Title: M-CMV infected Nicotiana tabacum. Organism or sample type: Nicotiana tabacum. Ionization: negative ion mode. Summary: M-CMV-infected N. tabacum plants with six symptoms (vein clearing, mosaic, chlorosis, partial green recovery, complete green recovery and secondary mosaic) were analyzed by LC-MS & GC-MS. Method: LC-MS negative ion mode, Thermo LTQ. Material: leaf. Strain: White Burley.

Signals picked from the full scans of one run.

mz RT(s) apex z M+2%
89.1 42 5.0e4 - -
315.0 42 7.2e3 - -
87.0 42 4.1e4 - -
278.9 42 3.2e4 - -
207.9 42 1.9e4 - -
218.9 42 1.3e4 - -
207.1 42 6.3e3 - -
175.1 43 2.1e4 1 -
364.1 43 1.9e4 - -
128.1 43 1.5e4 - -
368.1 43 9.8e3 - -
337.1 43 8.1e3 - -
91.0 43 5.8e4 - -
119.0 43 3.1e4 1 -
147.1 43 2.4e4 - -
129.1 43 1.4e4 - -
137.0 43 1.4e4 - -
103.0 43 1.1e4 - -
134.1 43 1.1e4 - -
153.0 43 1.1e4 - -
88.1 43 1.1e4 - -
154.1 43 6.3e3 - -
135.0 44 1.2e5 - -
160.9 44 1.2e5 - -
260.8 44 2.3e4 - -
132.1 44 9.0e3 - -
354.2 44 7.6e3 - -
355.1 44 1.0e4 1 -
189.1 44 6.4e3 - -
114.1 45 1.6e4 - -
260.1 45 1.1e4 - -
415.2 45 9.4e4 1 7
453.2 45 2.0e4 1 19
437.2 45 1.4e4 1 23
259.0 45 1.2e4 - -
160.2 46 5.4e4 - -
163.0 46 1.5e4 - -
275.1 46 7.9e3 - -
253.1 46 5.9e4 1 -
157.1 46 9.0e3 - -
158.1 47 1.3e4 - -
284.1 47 8.6e3 - -
188.0 48 1.5e4 - -
341.2 49 3.8e5 1 3
683.1 49 3.1e4 1 9
422.8 49 2.6e4 1 12
363.1 49 2.5e4 1 22
440.8 49 1.4e4 1 -
721.2 49 1.2e4 1 15
705.3 49 9.8e3 1 -
377.1 49 7.5e3 - -
404.2 50 1.3e4 - -
116.1 52 1.8e4 - -
310.9 53 8.2e3 - -
174.1 53 9.9e3 - -
236.7 53 6.7e3 - -
303.9 54 6.3e3 - -
329.1 57 1.2e4 1 -
222.7 61 3.5e4 - -
151.0 64 3.7e5 1 5
208.9 64 1.9e4 1 20
343.0 64 1.2e4 1 23
268.7 64 9.2e3 1 16
312.7 64 8.8e3 1 -
148.1 65 6.4e3 - -
279.0 67 7.0e3 1 -
246.9 70 6.4e4 1 2
203.1 70 9.1e3 1 -
218.0 71 2.1e5 1 5
309.1 71 1.2e4 1 -
180.0 71 1.0e4 - -
168.0 72 4.1e4 1 -
187.1 74 2.3e4 1 -
150.0 74 8.1e3 - -
242.1 75 9.5e3 - -
244.0 77 3.1e4 1 8
121.2 77 1.4e4 - -
297.0 77 1.5e4 1 -
500.2 80 1.4e4 - -
328.9 80 1.3e4 1 -
361.1 80 7.9e3 1 10
111.0 82 1.0e4 - -
283.2 82 8.1e3 1 25
243.1 82 3.3e5 1 2
487.0 82 2.1e4 1 5
279.0 82 2.1e4 1 -
306.0 82 1.7e4 1 14
304.8 82 7.7e3 - -
281.1 82 6.9e3 1 -
133.0 83 6.2e5 1 -
377.1 83 1.7e4 1 4
130.1 83 3.2e4 - -
132.0 83 1.0e4 - -
191.0 83 8.8e3 - -
222.7 84 1.3e4 - -
341.1 85 1.4e4 1 -
236.7 85 7.5e3 1 -
218.1 86 9.8e4 1 2
293.1 87 7.4e3 1 10
242.9 87 7.1e4 1 7
346.1 87 2.8e4 1 2
166.0 88 1.1e4 - -
215.9 88 9.9e3 1 -
353.0 89 7.2e3 1 -
515.3 92 7.5e3 1 -
385.1 95 6.4e4 1 4
138.0 95 8.9e3 - -
282.1 96 2.4e4 - -
134.0 96 3.2e5 1 -
197.0 96 1.6e4 1 -
293.1 96 1.5e4 1 -
260.9 97 1.5e4 1 16
353.1 97 7.0e3 1 -
282.0 98 7.8e3 - -
446.2 99 1.1e4 1 -
293.1 100 1.9e4 1 -
357.1 100 7.0e3 1 -
309.0 101 9.7e3 1 -
352.9 101 8.3e3 1 -
136.0 103 9.6e3 - -
251.0 103 7.6e3 1 -
330.1 103 2.6e4 1 3
354.9 104 8.2e3 1 -
372.2 105 7.4e3 1 -
187.0 105 7.1e3 - -
230.8 105 7.0e3 - -
385.1 106 6.7e3 1 -
263.0 107 7.2e3 1 -
251.1 108 2.6e4 1 -
307.1 108 1.6e4 1 5
504.3 109 6.7e3 1 -
354.9 113 3.0e4 1 3
172.0 114 1.9e5 1 1
171.1 115 9.8e4 - -
170.1 115 6.2e4 - -
169.1 115 1.8e4 - -
164.0 117 7.7e4 - -
337.1 117 3.0e4 1 4
241.1 121 7.2e3 - -
132.1 126 6.3e3 - -
367.2 129 2.9e4 1 6
208.1 130 1.4e6 1 2
417.1 130 2.3e5 1 5
416.4 130 5.2e4 - -
625.0 130 3.2e4 - -
439.2 130 1.2e4 1 14
648.5 130 9.5e3 1 25
664.4 130 8.5e3 1 13
207.2 130 1.3e5 - -
415.5 130 1.7e4 - -
92.3 130 1.0e4 - -
206.4 131 8.2e3 - -
203.0 132 2.6e4 1 -
288.9 133 9.1e3 1 5
247.1 134 1.2e4 1 -
288.9 135 6.5e3 1 -
351.1 136 1.0e4 1 -
307.2 136 9.1e3 1 7
368.0 137 6.6e4 1 4
279.1 141 1.1e4 1 -
349.2 141 8.0e3 - -
526.1 143 1.3e4 1 6
367.9 144 7.2e4 1 -
350.1 144 1.2e4 1 -
299.1 145 1.8e4 1 -
337.2 146 2.8e4 1 3
421.1 148 9.4e3 1 -
515.0 149 7.2e3 1 -
351.2 150 6.3e4 1 4
349.2 150 8.5e3 - -
367.2 154 1.1e4 - -
126.1 155 3.0e4 1 -
467.2 155 2.2e4 1 9
371.2 158 6.6e3 1 -
319.0 161 5.2e4 1 3
261.1 163 2.9e4 1 4
481.2 164 6.4e3 1 10
319.1 165 3.3e4 1 8
175.1 165 1.6e4 1 -
472.3 166 1.4e4 - -
144.9 167 2.2e4 - -
449.2 167 8.6e3 1 -
473.3 167 7.6e3 1 -
171.1 170 1.7e4 - -
203.0 170 9.4e3 1 -
303.2 172 6.2e3 1 -
386.9 174 9.6e3 1 -
686.4 175 4.7e4 1 8
198.1 176 1.9e6 1 29
396.9 176 1.2e5 1 -
398.9 176 6.8e4 1 -
401.0 176 4.1e4 1 8
600.2 176 1.2e4 1 -
259.7 176 1.1e4 - -
419.2 176 1.0e4 1 -
282.0 176 8.7e3 - -
234.0 176 8.0e3 1 -
618.2 176 7.4e3 1 -
620.3 176 7.3e3 1 -
243.9 176 7.0e3 1 21
421.2 176 6.6e3 1 -
636.2 176 6.2e3 1 -
269.1 177 1.8e4 1 9
468.0 177 1.3e4 1 -
702.3 178 6.4e4 1 11
681.1 179 2.0e4 1 10
855.2 179 8.4e3 1 12
331.1 181 6.9e3 1 -
716.3 182 1.0e4 1 13
227.1 182 1.4e4 1 -
188.9 183 3.8e4 1 -
190.9 183 2.6e4 1 25
255.1 183 2.1e4 1 -
403.3 184 1.0e4 1 -
485.3 184 7.0e3 1 12
686.4 185 2.7e4 1 10
385.2 185 1.8e4 1 -
716.3 185 1.0e4 1 -
702.3 186 3.2e4 1 12
387.2 188 2.4e4 1 6
430.8 188 2.0e4 1 8
385.2 189 6.6e3 - -
225.2 189 6.4e3 - -
242.0 190 5.1e5 1 -
244.0 190 4.4e5 1 1
486.8 190 4.6e4 1 -
484.8 190 2.5e4 - -
488.8 190 2.3e4 1 3
509.1 190 6.6e3 - -
716.3 191 1.4e4 1 14
486.2 191 1.2e4 - -
779.8 191 8.7e3 1 15
777.9 191 7.5e3 1 -
92.3 192 1.4e4 - -
229.1 193 7.6e3 1 -
698.3 195 7.3e4 1 10
535.2 195 5.7e4 1 6
381.3 197 6.6e3 1 -
417.2 199 1.1e4 1 -
521.2 199 7.8e3 - -
803.1 200 1.1e4 1 23
837.4 200 8.3e3 1 15
821.3 202 2.7e4 1 15
417.3 203 3.6e4 1 7
208.2 203 7.2e3 - -
449.3 207 6.7e4 1 8
837.3 207 9.5e3 1 21
411.1 208 2.3e4 1 -
454.7 208 4.1e4 - -
142.2 209 6.5e3 - -
625.2 211 1.1e4 1 12
299.2 213 3.0e4 1 3
169.0 215 1.7e4 1 -
431.3 216 2.1e4 1 -
983.3 217 7.2e3 1 18
835.4 217 6.8e3 1 -
413.2 219 1.6e4 1 12
431.3 219 5.2e4 1 6
215.2 219 8.9e3 1 -
821.4 220 4.7e5 1 12
843.2 220 1.7e4 1 14
698.4 220 1.0e4 1 10
92.4 220 1.2e4 - -
481.2 223 3.5e4 1 9
542.7 223 9.7e3 1 6
463.2 223 1.2e4 1 8
341.2 224 7.2e3 1 -
803.4 225 8.9e3 1 14
516.7 226 1.2e4 - -
517.3 226 1.1e4 1 9
938.2 226 7.0e3 1 -
587.5 227 6.6e3 1 -
821.1 228 1.2e4 1 -
341.2 229 6.7e3 1 -
835.4 230 2.7e5 1 13
401.2 230 1.0e4 - -
857.3 230 7.7e3 1 -
92.3 230 1.1e4 - -
369.1 232 3.4e4 1 4
805.4 234 2.2e4 1 14
449.2 234 1.0e4 1 -
481.2 237 2.3e4 1 8
357.2 238 7.5e3 1 18
601.5 238 6.3e3 1 14
819.3 240 2.2e4 1 19
482.3 241 6.3e3 1 -
371.3 242 1.7e4 1 5
242.2 244 3.3e4 1 -
92.2 247 9.4e3 - -
158.2 250 2.2e6 1 1
157.3 250 3.6e5 - -
805.5 250 2.2e5 1 12
92.9 250 4.9e4 - -
827.4 250 1.1e4 1 11
317.2 250 7.0e3 - -
449.2 250 1.2e4 - -
327.2 250 6.5e5 1 3
156.3 250 6.3e4 - -
654.9 250 2.2e4 1 7
155.3 250 2.0e4 - -
349.2 250 1.0e4 1 -
363.1 250 8.1e3 - -
803.4 252 8.4e3 1 -
203.1 253 1.4e4 - -
92.3 255 1.0e4 - -
327.2 256 1.5e4 - -
173.1 256 1.6e4 1 -
835.4 257 1.2e4 1 12
329.3 257 7.9e3 1 -
329.3 264 2.5e5 1 3
351.2 264 6.2e3 1 -
803.4 265 1.7e5 1 13
401.2 265 6.5e3 1 -
825.4 266 8.0e3 1 12
329.3 268 1.8e4 1 -
456.4 271 1.0e4 1 7
311.3 272 1.3e4 1 9
329.3 274 7.3e3 1 -
579.3 278 1.6e4 1 8
583.0 278 6.9e3 1 14
197.1 278 1.0e4 - -
309.2 280 7.5e3 1 -
555.4 281 9.2e3 1 11
83.0 282 7.6e3 1 -
146.0 282 6.4e3 - -
157.1 283 2.0e4 - -
187.1 284 1.9e4 1 -
715.1 284 1.8e4 1 12
293.2 286 2.7e5 1 3
586.8 286 1.3e4 1 14
377.0 286 1.3e4 1 -
92.2 286 1.1e4 - -
569.0 286 7.5e3 1 12
305.1 287 7.3e3 1 -
447.3 290 1.5e4 1 6
309.2 291 2.0e4 1 -
287.2 293 8.0e3 - -
483.0 293 2.0e4 1 7
197.1 294 3.0e4 - -
309.2 294 2.8e4 - -
423.3 294 6.3e3 - -
667.5 295 6.5e3 1 -
309.2 296 3.7e4 1 -
759.4 296 7.9e3 1 -
755.2 296 6.3e3 - -
277.2 297 9.7e3 1 -
291.2 297 1.8e4 - -
263.3 297 9.2e3 1 -
437.3 298 6.7e3 1 -
211.1 298 6.4e3 1 -
265.2 298 1.1e4 - -
569.3 298 7.3e3 1 -
111.9 299 5.3e4 - -
190.2 299 1.0e6 1 1
189.3 299 1.9e5 - -
311.3 299 2.3e4 1 -
188.3 299 2.2e4 - -
226.1 299 1.1e4 - -
291.2 300 1.3e4 - -
699.0 300 8.8e3 1 -
171.2 301 1.1e4 - -
309.3 301 1.5e4 - -
505.5 302 1.4e4 1 22
429.0 302 1.3e4 1 -
292.1 302 1.1e4 - -
365.4 303 1.5e4 1 -
337.2 303 1.4e4 1 -
250.3 303 9.9e3 - -
307.3 303 8.7e3 1 -
428.3 303 8.0e3 - -
385.0 303 7.0e3 - -
277.2 303 1.4e4 1 -
483.1 305 9.1e3 1 15
447.3 306 2.6e4 1 8
267.3 306 1.4e4 1 -
365.3 307 2.2e4 1 -
269.3 307 1.1e4 - -
309.3 308 1.3e4 - -
194.1 308 1.0e4 - -
293.3 308 1.8e5 1 3
291.3 308 7.1e4 1 -
315.4 308 5.0e4 1 -
313.3 309 1.8e4 1 -
277.2 309 1.1e4 - -
699.2 309 8.7e3 1 -
185.1 309 1.5e4 - -
271.3 309 7.9e3 1 -
607.1 310 2.4e4 1 12
315.4 311 5.3e4 1 -
593.2 312 1.1e4 1 -
293.3 312 3.0e4 1 -
321.2 312 2.8e4 1 -
635.2 312 2.0e4 1 8
263.2 312 1.4e4 - -
295.3 313 5.9e4 1 -
311.3 313 1.8e4 - -
383.3 313 1.2e4 1 -
775.5 313 1.2e4 1 -
277.2 313 1.0e4 - -
691.3 313 9.5e3 1 20
